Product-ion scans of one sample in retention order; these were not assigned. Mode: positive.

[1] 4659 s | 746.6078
184.0068 -> 98
184.9429 -> 2
605.5648 -> 100
606.6867 -> 2
703.6329 -> 19
704.6906 -> 3
728.6633 -> 3
729.6449 -> 4

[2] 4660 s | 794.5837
183.9912 -> 65
313.2552 -> 3
438.2518 -> 3
457.0696 -> 7
459.3573 -> 6
493.4902 -> 3
495.4276 -> 14
508.4837 -> 4
509.5307 -> 10
521.4255 -> 23
522.6176 -> 4
523.4628 -> 69
535.5881 -> 16
537.5410 -> 11
549.5074 -> 37
551.6164 -> 14
577.6923 -> 4
611.4716 -> 3
614.7269 -> 8
639.6918 -> 3
653.5492 -> 100
688.8762 -> 3
735.5128 -> 35
736.5712 -> 4
751.6704 -> 4
776.9172 -> 6
777.6720 -> 13
794.5798 -> 32

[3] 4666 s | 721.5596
171.1441 -> 4
184.0380 -> 100
185.0444 -> 18
332.2676 -> 3
465.3398 -> 4
469.2172 -> 8
482.4414 -> 3
515.2829 -> 5
559.3842 -> 4
575.7086 -> 5
578.5377 -> 4
580.5917 -> 3
581.4852 -> 2
586.4412 -> 3
594.3121 -> 3
595.3595 -> 99
596.4641 -> 8
597.6035 -> 18
601.2285 -> 5
606.4313 -> 42
625.6838 -> 8
636.4862 -> 4
661.5537 -> 38
703.6163 -> 17
704.4999 -> 32
705.7308 -> 3
709.9182 -> 4
713.4102 -> 3

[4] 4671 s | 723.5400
270.7101 -> 5
292.3276 -> 4
335.3604 -> 3
364.2829 -> 8
365.3474 -> 14
383.3488 -> 2
386.0552 -> 7
405.4235 -> 4
439.3398 -> 4
445.4207 -> 2
483.2745 -> 3
522.3920 -> 4
577.6293 -> 5
582.7601 -> 5
597.4667 -> 4
599.6290 -> 100
600.5832 -> 4
603.7267 -> 3
608.4753 -> 6
611.6063 -> 2
625.5352 -> 9
663.5995 -> 5
664.6081 -> 14
681.4960 -> 2
704.2556 -> 3
705.7687 -> 8
706.5619 -> 11
714.7208 -> 5

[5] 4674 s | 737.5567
154.9420 -> 7
184.0007 -> 5
263.2717 -> 100
283.1530 -> 7
295.2385 -> 5
340.8590 -> 7
419.2682 -> 5
435.4044 -> 7
466.7573 -> 11
473.4476 -> 4
475.3212 -> 17
519.4051 -> 7
552.5652 -> 6
583.4399 -> 7
596.4588 -> 6
601.7174 -> 31
608.5009 -> 11
611.3352 -> 9
613.6221 -> 12
639.5144 -> 7
663.4778 -> 47
677.5151 -> 11
679.4734 -> 5
693.6922 -> 5
695.0953 -> 4
702.4125 -> 5
719.5899 -> 59
720.6768 -> 11

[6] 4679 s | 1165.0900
861.8619 -> 12
862.8330 -> 48
863.8318 -> 89
889.9841 -> 11
890.8896 -> 50
891.8910 -> 100

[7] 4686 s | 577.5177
123.0456 -> 7
135.0681 -> 9
137.1453 -> 5
149.1586 -> 5
151.1546 -> 11
163.1156 -> 6
165.1712 -> 5
173.1301 -> 4
219.2171 -> 3
221.2623 -> 6
237.1715 -> 13
239.1619 -> 58
247.2508 -> 27
255.2133 -> 7
265.2016 -> 100
266.2351 -> 5
267.2910 -> 6
297.3516 -> 3
303.3495 -> 4
313.2553 -> 8
321.2635 -> 29
322.2328 -> 3
341.3279 -> 6
476.2695 -> 4
503.5215 -> 18
521.5502 -> 6
559.5685 -> 6
568.9355 -> 16

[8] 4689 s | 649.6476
169.1331 -> 18
183.2095 -> 38
184.1267 -> 14
187.0431 -> 12
197.2219 -> 15
225.2311 -> 23
267.3006 -> 24
269.2355 -> 11
281.3534 -> 12
293.2831 -> 11
297.3393 -> 25
307.3161 -> 11
309.2313 -> 24
325.3556 -> 22
339.3421 -> 38
365.4332 -> 45
393.4625 -> 38
411.4625 -> 12
519.4620 -> 13
533.0140 -> 11
564.1439 -> 18
575.9522 -> 13
591.5394 -> 13
593.4531 -> 27
620.0753 -> 16
631.4988 -> 71
632.5504 -> 100
640.4825 -> 11

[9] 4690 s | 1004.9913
367.1855 -> 39
429.3927 -> 74
447.3613 -> 29
505.5153 -> 32
556.1403 -> 78
621.5249 -> 63
623.5096 -> 77
675.4938 -> 76
676.8707 -> 28
701.9073 -> 47
703.9561 -> 77
716.2414 -> 31
721.1755 -> 31
723.9005 -> 56
727.6652 -> 83
733.7957 -> 25
747.6758 -> 44
818.8552 -> 25
835.6588 -> 52
854.6866 -> 100
859.5154 -> 51
888.6335 -> 55
915.4083 -> 37
944.5812 -> 16
945.7712 -> 35
971.9963 -> 95
987.3179 -> 39

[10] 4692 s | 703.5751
184.0334 -> 100
184.9272 -> 2
339.3356 -> 10
340.3820 -> 4
364.2934 -> 15
365.3098 -> 12
463.3410 -> 3
605.6423 -> 4
685.6822 -> 26
686.6773 -> 3

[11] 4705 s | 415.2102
117.1331 -> 3
119.0577 -> 100
127.0072 -> 6
132.9892 -> 6
151.0580 -> 2
247.1670 -> 3
259.1385 -> 2
277.1410 -> 11
279.0944 -> 4
295.0907 -> 32
397.3281 -> 6
398.3132 -> 2

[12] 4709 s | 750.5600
184.0746 -> 2
359.2909 -> 5
361.3028 -> 17
364.2429 -> 100
365.2533 -> 7
387.2947 -> 50
390.2782 -> 65
392.3421 -> 20
510.4034 -> 4
609.6008 -> 11
626.6706 -> 6
707.4254 -> 8
732.5945 -> 33

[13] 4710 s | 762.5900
184.0078 -> 100
184.9835 -> 22
185.9962 -> 7
378.4175 -> 5
577.5531 -> 28
621.7088 -> 6
719.5516 -> 3
744.6754 -> 5

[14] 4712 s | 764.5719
184.1652 -> 16
211.2152 -> 5
299.1175 -> 5
378.4215 -> 34
380.4043 -> 5
387.4032 -> 20
396.4245 -> 5
410.1813 -> 5
465.2816 -> 7
467.5521 -> 10
475.1859 -> 4
497.5059 -> 5
507.6853 -> 7
521.5175 -> 25
522.5807 -> 6
605.7707 -> 5
618.9847 -> 4
623.6435 -> 100
624.6168 -> 5
627.5551 -> 8
640.6213 -> 4
663.4974 -> 11
670.2943 -> 5
705.5012 -> 31
721.6937 -> 11
729.6128 -> 8
746.7319 -> 47
747.7120 -> 12

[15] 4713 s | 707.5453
166.0003 -> 3
184.0024 -> 100
185.0134 -> 16
185.9949 -> 4
292.1732 -> 3
313.9464 -> 2
389.2837 -> 5
450.3577 -> 3
451.3960 -> 3
455.4199 -> 2
497.3123 -> 3
510.6116 -> 3
544.9432 -> 4
580.5027 -> 8
581.4442 -> 18
583.4832 -> 2
588.0445 -> 2
592.5038 -> 11
606.4182 -> 4
649.5079 -> 2
651.4952 -> 2
689.6272 -> 15
690.6086 -> 4

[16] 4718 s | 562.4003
135.0219 -> 5
220.2341 -> 4
255.1897 -> 8
259.2671 -> 6
262.2791 -> 4
265.2622 -> 4
279.2591 -> 4
280.0560 -> 5
306.2721 -> 10
332.1155 -> 5
395.2957 -> 6
427.1280 -> 11
443.3134 -> 6
470.4876 -> 4
471.3073 -> 4
475.4017 -> 10
477.3694 -> 4
482.4353 -> 9
485.1518 -> 7
486.4622 -> 4
487.7157 -> 4
490.0693 -> 4
502.7112 -> 8
516.3732 -> 6
526.6823 -> 9
531.6862 -> 6
544.5728 -> 100
545.4645 -> 63

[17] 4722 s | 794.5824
184.0343 -> 62
438.3594 -> 4
441.4609 -> 5
457.2146 -> 11
459.3103 -> 12
464.4085 -> 5
482.1498 -> 4
495.4493 -> 17
507.5895 -> 5
509.5676 -> 5
521.4922 -> 37
522.6146 -> 5
523.4955 -> 100
535.5385 -> 11
537.6329 -> 16
549.5192 -> 27
551.5468 -> 7
563.5417 -> 5
577.6052 -> 9
612.7556 -> 3
614.6404 -> 8
632.7157 -> 3
653.6567 -> 80
735.5127 -> 47
736.5373 -> 9
776.0878 -> 8
777.0685 -> 7
777.8083 -> 20

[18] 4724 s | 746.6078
184.0231 -> 100
605.6312 -> 93
606.6599 -> 4
703.6157 -> 22
704.6182 -> 4
728.1561 -> 2
729.2947 -> 7

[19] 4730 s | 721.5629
166.0923 -> 5
167.0376 -> 4
184.0232 -> 100
185.0818 -> 36
280.2805 -> 4
329.1275 -> 10
353.0785 -> 4
416.9236 -> 4
441.4600 -> 4
461.4428 -> 5
470.3865 -> 8
475.5584 -> 4
556.8535 -> 6
561.4482 -> 6
580.7679 -> 7
595.4084 -> 92
597.5556 -> 18
606.5078 -> 87
607.2053 -> 4
637.6659 -> 5
644.5071 -> 4
647.6783 -> 4
661.5905 -> 18
681.5143 -> 15
686.5954 -> 6
703.4915 -> 8
704.5295 -> 46
716.5249 -> 10

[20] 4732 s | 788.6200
184.0352 -> 100
185.0336 -> 4
524.5328 -> 2
603.5935 -> 36
647.4719 -> 3
648.6685 -> 2
729.5099 -> 6
730.5634 -> 3
745.6348 -> 5
770.6417 -> 4
771.6213 -> 5

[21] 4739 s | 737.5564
177.0107 -> 11
184.0719 -> 25
184.9406 -> 10
263.2344 -> 100
265.1884 -> 10
301.3632 -> 20
319.2217 -> 11
326.6612 -> 13
419.3430 -> 10
425.1186 -> 13
455.3063 -> 28
458.5174 -> 11
474.3546 -> 11
475.3435 -> 40
519.2502 -> 30
583.7656 -> 10
591.7494 -> 36
596.5254 -> 22
601.5179 -> 26
613.6092 -> 52
614.5445 -> 16
632.0690 -> 25
663.5862 -> 99
664.6992 -> 15
677.4137 -> 15
702.4579 -> 14
719.5942 -> 89
720.6362 -> 22

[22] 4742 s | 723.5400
249.2970 -> 6
360.3527 -> 8
364.3486 -> 17
365.3238 -> 17
405.3478 -> 3
441.1180 -> 2
452.3320 -> 3
467.2482 -> 2
470.2347 -> 3
480.4048 -> 2
577.5998 -> 7
587.7194 -> 3
596.4268 -> 5
597.4405 -> 7
599.5532 -> 100
608.5201 -> 8
611.6567 -> 3
618.4476 -> 3
625.7499 -> 6
661.7710 -> 3
663.3507 -> 2
664.4788 -> 19
671.6116 -> 5
681.0300 -> 5
681.6716 -> 4
693.5029 -> 4
705.6100 -> 23
706.6143 -> 13

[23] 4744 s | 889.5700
269.1056 -> 11
282.9974 -> 23
283.9547 -> 16
285.0443 -> 15
287.8438 -> 8
481.4523 -> 11
505.2439 -> 30
506.2995 -> 11
575.6309 -> 7
583.4762 -> 7
590.6936 -> 16
603.6348 -> 15
604.5723 -> 16
606.6296 -> 9
607.7060 -> 15
616.5226 -> 7
623.5104 -> 8
627.6775 -> 10
628.5975 -> 37
629.5481 -> 100
690.4667 -> 7
758.6320 -> 32
769.6951 -> 7
804.6047 -> 17
829.5654 -> 7
866.7046 -> 6
871.8597 -> 20
872.9185 -> 9

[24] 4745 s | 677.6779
141.1827 -> 18
155.1682 -> 11
169.1934 -> 21
184.1488 -> 25
197.1898 -> 24
249.2984 -> 14
253.3034 -> 19
282.2691 -> 13
285.3035 -> 20
291.3134 -> 14
308.3694 -> 10
309.3459 -> 18
325.3524 -> 14
337.4029 -> 32
363.9495 -> 18
370.3449 -> 12
496.5828 -> 10
537.5485 -> 10
545.6584 -> 16
593.7259 -> 9
617.4382 -> 84
621.4410 -> 40
622.3246 -> 10
630.7360 -> 9
641.8903 -> 15
659.5152 -> 49
660.4802 -> 100
661.5199 -> 20

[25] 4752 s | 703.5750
184.0163 -> 100
339.2426 -> 5
340.3163 -> 4
364.2768 -> 16
365.2822 -> 13
605.5529 -> 4
685.6644 -> 24
686.4962 -> 2

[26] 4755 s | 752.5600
361.2608 -> 25
364.2263 -> 21
365.2571 -> 2
389.4139 -> 4
390.3046 -> 5
392.2849 -> 100
481.4925 -> 2
611.6439 -> 9
709.6557 -> 7
734.6379 -> 16
735.6409 -> 4

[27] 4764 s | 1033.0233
748.1086 -> 9
749.2345 -> 27
751.6785 -> 21
810.7317 -> 11
837.5757 -> 14
866.6116 -> 11
887.6682 -> 13
922.0488 -> 21
927.6582 -> 11
931.5894 -> 20
932.8507 -> 36
947.6716 -> 100
948.4934 -> 73
956.5677 -> 13
957.4698 -> 8
970.6979 -> 10
993.1205 -> 6
999.8250 -> 21
1003.1586 -> 8
1014.3867 -> 6
1015.6046 -> 93

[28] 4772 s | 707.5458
184.1219 -> 100
185.1213 -> 20
186.1122 -> 5
287.1792 -> 2
323.3597 -> 2
349.1224 -> 3
357.2634 -> 3
425.0691 -> 2
451.3351 -> 10
464.5491 -> 3
470.0063 -> 4
477.3533 -> 6
483.2287 -> 3
561.6582 -> 9
571.6931 -> 5
581.1742 -> 17
583.5497 -> 7
592.5363 -> 13
605.5904 -> 2
644.2963 -> 4
646.8842 -> 3
648.6264 -> 5
664.1814 -> 2
689.7012 -> 15
690.7348 -> 11

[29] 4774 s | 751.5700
266.2771 -> 10
327.7081 -> 10
359.3107 -> 14
361.3203 -> 31
362.2682 -> 9
364.3084 -> 78
365.2256 -> 87
387.3090 -> 32
388.3388 -> 45
390.3572 -> 100
391.3461 -> 67
392.3663 -> 32
393.3840 -> 19
413.3163 -> 13
463.5566 -> 12
469.3091 -> 9
610.5645 -> 24
627.6691 -> 14
653.6817 -> 10
663.8446 -> 9
691.7213 -> 13
692.7090 -> 11
695.4783 -> 9
705.5255 -> 9
715.4622 -> 9
733.6108 -> 55
734.6978 -> 26
739.6257 -> 11

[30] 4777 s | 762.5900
184.0101 -> 100
185.0497 -> 26
186.0935 -> 12
378.3423 -> 7
385.3919 -> 2
453.5037 -> 2
479.3394 -> 3
505.3738 -> 2
577.6484 -> 30
621.6160 -> 5
627.2399 -> 2
639.7559 -> 3
719.6683 -> 4
744.6972 -> 2
745.5795 -> 10
751.9772 -> 2

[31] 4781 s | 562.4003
185.1997 -> 9
204.1056 -> 10
219.0260 -> 9
240.2271 -> 12
255.1901 -> 9
266.2925 -> 12
277.2781 -> 9
279.1822 -> 28
280.3306 -> 21
321.1799 -> 14
326.3819 -> 16
377.8575 -> 15
380.3008 -> 14
400.4379 -> 30
414.3504 -> 9
427.2248 -> 10
431.8369 -> 12
473.4804 -> 11
475.4770 -> 24
491.2778 -> 12
497.5404 -> 18
502.4996 -> 36
517.1309 -> 33
526.4458 -> 14
535.2093 -> 13
538.1428 -> 11
544.5681 -> 100
545.4669 -> 70

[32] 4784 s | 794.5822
184.0508 -> 61
441.3580 -> 3
457.2299 -> 10
459.2957 -> 6
464.3152 -> 6
495.5167 -> 18
509.6107 -> 8
521.4620 -> 41
522.4783 -> 4
523.6005 -> 100
535.6369 -> 13
536.6452 -> 4
537.6093 -> 13
549.5112 -> 40
550.4175 -> 5
551.6309 -> 13
577.4893 -> 4
589.5343 -> 3
608.7856 -> 4
614.7344 -> 4
623.7749 -> 5
635.8400 -> 6
653.6600 -> 83
735.6636 -> 48
736.5104 -> 7
759.6827 -> 4
776.5547 -> 10
777.5621 -> 19

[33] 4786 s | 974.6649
302.8993 -> 12
319.1752 -> 18
341.2307 -> 5
575.5883 -> 14
619.7511 -> 11
627.6577 -> 100
634.6151 -> 13
655.6816 -> 69
675.6010 -> 11
689.5067 -> 22
690.3779 -> 3
701.7439 -> 6
714.4304 -> 14
797.4567 -> 9
808.9025 -> 8
855.6629 -> 12
867.6586 -> 14
868.5833 -> 22
889.7016 -> 13
927.3723 -> 10
931.7711 -> 5
939.7122 -> 10
947.0584 -> 9
956.5353 -> 11
957.7389 -> 12

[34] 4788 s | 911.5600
283.0113 -> 31
283.9630 -> 2
627.5243 -> 3
628.9695 -> 2
629.6823 -> 14
649.5869 -> 6
650.6339 -> 10
651.5962 -> 100
669.7454 -> 4
893.5820 -> 3
911.5563 -> 9

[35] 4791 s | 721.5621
184.0256 -> 67
185.0173 -> 11
326.3178 -> 3
373.3265 -> 5
469.3074 -> 6
479.4582 -> 2
481.1495 -> 8
548.5980 -> 4
549.4268 -> 2
553.7276 -> 4
592.5995 -> 3
595.3714 -> 100
597.5547 -> 19
598.7690 -> 2
601.7282 -> 2
606.4501 -> 59
617.0767 -> 3
633.7647 -> 2
647.0300 -> 5
657.6685 -> 2
661.5563 -> 28
665.6711 -> 3
678.4385 -> 5
679.5959 -> 3
685.4109 -> 4
703.7130 -> 20
704.5230 -> 6
707.2219 -> 2

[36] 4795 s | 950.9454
303.0124 -> 24
551.5464 -> 16
575.5962 -> 13
611.2969 -> 10
629.5991 -> 19
634.5441 -> 17
647.7535 -> 21
649.7861 -> 19
651.6887 -> 31
652.8034 -> 13
663.7786 -> 52
664.4198 -> 11
677.8646 -> 27
683.4520 -> 14
690.4968 -> 17
691.4115 -> 28
696.7206 -> 10
709.6152 -> 11
765.7167 -> 10
768.9336 -> 11
812.5554 -> 16
819.6176 -> 15
865.5650 -> 100
868.7686 -> 15
893.7064 -> 16
906.7264 -> 12
920.9744 -> 11
934.0657 -> 57

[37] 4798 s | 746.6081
183.9884 -> 100
185.0576 -> 3
362.3257 -> 2
463.0077 -> 4
482.2363 -> 2
605.6610 -> 93
623.5831 -> 3
703.5574 -> 18
704.5886 -> 2
728.9791 -> 8

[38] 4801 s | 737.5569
177.1160 -> 5
184.0753 -> 5
247.1525 -> 8
263.2559 -> 100
273.2555 -> 6
301.3561 -> 11
303.2977 -> 5
319.3397 -> 8
401.3549 -> 6
427.5189 -> 5
449.6917 -> 9
475.3262 -> 27
519.4498 -> 10
527.5128 -> 5
564.7610 -> 6
580.5032 -> 6
583.7466 -> 7
601.5012 -> 27
604.5153 -> 6
613.5606 -> 10
625.7792 -> 6
663.5078 -> 32
674.4346 -> 8
677.9576 -> 5
679.6318 -> 5
694.2734 -> 15
719.5024 -> 27
720.9863 -> 6

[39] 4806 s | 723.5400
184.0806 -> 3
186.0429 -> 4
267.1927 -> 3
312.2703 -> 3
359.3737 -> 3
360.3249 -> 6
362.3519 -> 4
363.4229 -> 3
364.3574 -> 3
365.3408 -> 14
577.6700 -> 7
579.4929 -> 4
581.5781 -> 3
597.4634 -> 13
599.5394 -> 100
600.5632 -> 9
607.6317 -> 3
616.6285 -> 3
622.3149 -> 3
625.6295 -> 5
636.0527 -> 3
637.5153 -> 3
646.4623 -> 4
663.8337 -> 7
664.4380 -> 15
681.5106 -> 5
705.5823 -> 15
706.5210 -> 16

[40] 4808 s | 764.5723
184.0536 -> 27
387.2428 -> 10
406.4352 -> 8
443.3278 -> 5
478.4058 -> 5
491.4654 -> 7
493.5400 -> 26
507.4885 -> 12
519.4748 -> 9
521.5698 -> 16
524.6176 -> 8
577.4686 -> 5
579.7123 -> 8
603.7294 -> 6
604.7600 -> 5
605.7162 -> 10
610.3923 -> 5
623.5934 -> 100
627.7435 -> 6
629.4178 -> 5
640.7029 -> 12
663.4691 -> 6
666.7670 -> 5
704.9760 -> 8
705.7549 -> 10
728.4949 -> 7
746.5421 -> 19
747.5773 -> 24

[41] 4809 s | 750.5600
184.1193 -> 5
266.2650 -> 4
361.3332 -> 18
364.3309 -> 100
365.3164 -> 3
366.2397 -> 5
386.2575 -> 3
387.3078 -> 39
390.2463 -> 80
392.2682 -> 38
412.3079 -> 3
453.5299 -> 5
565.7562 -> 3
603.7149 -> 2
609.5754 -> 19
626.5576 -> 6
628.0424 -> 2
663.6486 -> 3
694.3733 -> 2
707.5291 -> 10
708.6912 -> 5
718.4646 -> 2
732.5976 -> 51
733.9373 -> 4

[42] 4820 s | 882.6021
283.2282 -> 15
286.9939 -> 34
288.0041 -> 18
305.9588 -> 14
340.0669 -> 16
387.4202 -> 12
577.7363 -> 14
579.6362 -> 15
580.6324 -> 37
581.6739 -> 46
598.5157 -> 13
599.5498 -> 15
600.6747 -> 31
601.6357 -> 14
609.6789 -> 38
621.6730 -> 34
622.5867 -> 100
623.5544 -> 40
625.5753 -> 16
626.6511 -> 38
719.8649 -> 12
762.4168 -> 12
767.7307 -> 15
781.9709 -> 15
795.7136 -> 17
797.7372 -> 40
864.4595 -> 56
865.8204 -> 13

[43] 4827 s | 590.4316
251.2532 -> 3
265.2690 -> 4
277.1075 -> 2
333.2156 -> 2
349.3897 -> 3
353.3584 -> 4
375.3491 -> 2
379.3926 -> 3
475.3148 -> 3
485.5116 -> 2
519.3149 -> 3
530.1693 -> 3
544.4353 -> 3
573.3173 -> 100
574.0980 -> 4
581.8185 -> 2

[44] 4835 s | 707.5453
184.0671 -> 100
184.9899 -> 22
186.0246 -> 4
231.1625 -> 3
283.1224 -> 3
355.2621 -> 2
538.3187 -> 3
548.5591 -> 3
550.5859 -> 3
561.6286 -> 11
571.5947 -> 6
576.2476 -> 3
580.2601 -> 7
581.4525 -> 14
583.6329 -> 6
587.5989 -> 5
591.4704 -> 3
592.5286 -> 7
601.7414 -> 4
623.8153 -> 3
627.6287 -> 3
647.6042 -> 6
660.6104 -> 3
665.4457 -> 7
671.8876 -> 9
689.0058 -> 6
689.7642 -> 19
690.8438 -> 6

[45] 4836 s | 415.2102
119.0524 -> 100
127.0228 -> 8
133.0591 -> 5
247.1800 -> 3
259.1051 -> 2
277.2121 -> 6
279.1333 -> 4
295.1429 -> 30
397.3838 -> 10

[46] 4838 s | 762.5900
184.0005 -> 100
184.9958 -> 27
186.1270 -> 7
378.2276 -> 4
385.3164 -> 3
480.4163 -> 2
577.4949 -> 26
621.5716 -> 5
704.4291 -> 2
719.5000 -> 3
744.6716 -> 6
745.4360 -> 3

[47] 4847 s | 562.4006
149.0344 -> 13
180.0796 -> 22
193.0831 -> 13
248.3134 -> 19
277.9632 -> 11
314.3600 -> 9
324.6925 -> 15
353.2350 -> 24
364.4442 -> 16
381.1111 -> 10
406.4512 -> 15
419.4501 -> 14
442.3682 -> 12
459.2742 -> 10
461.5089 -> 18
475.4464 -> 10
477.2844 -> 13
488.3580 -> 15
489.4668 -> 9
506.3706 -> 25
508.1758 -> 9
516.2833 -> 10
520.2435 -> 21
526.5715 -> 27
528.5352 -> 10
534.9633 -> 33
544.4639 -> 100
545.4507 -> 71

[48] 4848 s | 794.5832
184.0139 -> 59
380.2623 -> 3
437.2568 -> 7
438.2888 -> 4
457.2778 -> 13
459.4245 -> 9
465.3746 -> 4
495.4388 -> 18
509.5015 -> 8
521.4830 -> 63
522.9277 -> 7
523.5931 -> 96
535.5618 -> 15
537.5876 -> 15
549.5264 -> 50
551.5848 -> 8
563.4943 -> 8
577.6572 -> 10
614.8195 -> 6
632.7888 -> 7
652.5410 -> 5
653.5588 -> 100
696.5579 -> 4
731.8315 -> 5
735.5615 -> 37
751.5735 -> 5
776.5590 -> 8
777.6129 -> 20

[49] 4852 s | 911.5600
282.9908 -> 29
509.2532 -> 3
629.6910 -> 14
649.6052 -> 7
650.5656 -> 10
651.5949 -> 100
669.6165 -> 4

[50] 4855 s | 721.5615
106.1024 -> 6
144.8525 -> 6
165.9869 -> 6
181.8571 -> 6
184.0729 -> 100
185.0760 -> 22
186.1708 -> 6
262.1410 -> 6
289.8578 -> 5
297.6747 -> 6
298.1015 -> 5
343.0515 -> 8
469.1949 -> 11
680.3273 -> 5
699.1589 -> 5

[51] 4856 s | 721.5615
184.0973 -> 62
284.2860 -> 4
289.0563 -> 4
339.2875 -> 3
424.4421 -> 5
433.5209 -> 3
469.2903 -> 8
488.3057 -> 3
505.3527 -> 4
538.0118 -> 7
578.6611 -> 3
580.2950 -> 8
580.9702 -> 3
592.4108 -> 5
595.3897 -> 100
596.4131 -> 13
597.4979 -> 29
606.4961 -> 65
609.6869 -> 4
616.5311 -> 5
623.5572 -> 7
639.5189 -> 5
661.4110 -> 22
675.6976 -> 5
680.8729 -> 3
693.6967 -> 4
703.4661 -> 6
704.5649 -> 16

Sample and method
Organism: Homo sapiens
Acquired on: LTQ Orbitrap Velos
Preparation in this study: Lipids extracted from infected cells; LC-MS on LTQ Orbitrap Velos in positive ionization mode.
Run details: dose: MOI 5; treatment: icSARS-CoV delta ORF6 mutant infection; method: lipidomics, positive ionization, LTQ Orbitrap Velos; strain: 2B4; time: 36 h post-infection; material: cells
Title: Lipidomics charactarization of SARS infected 2B4 cells positive ionization
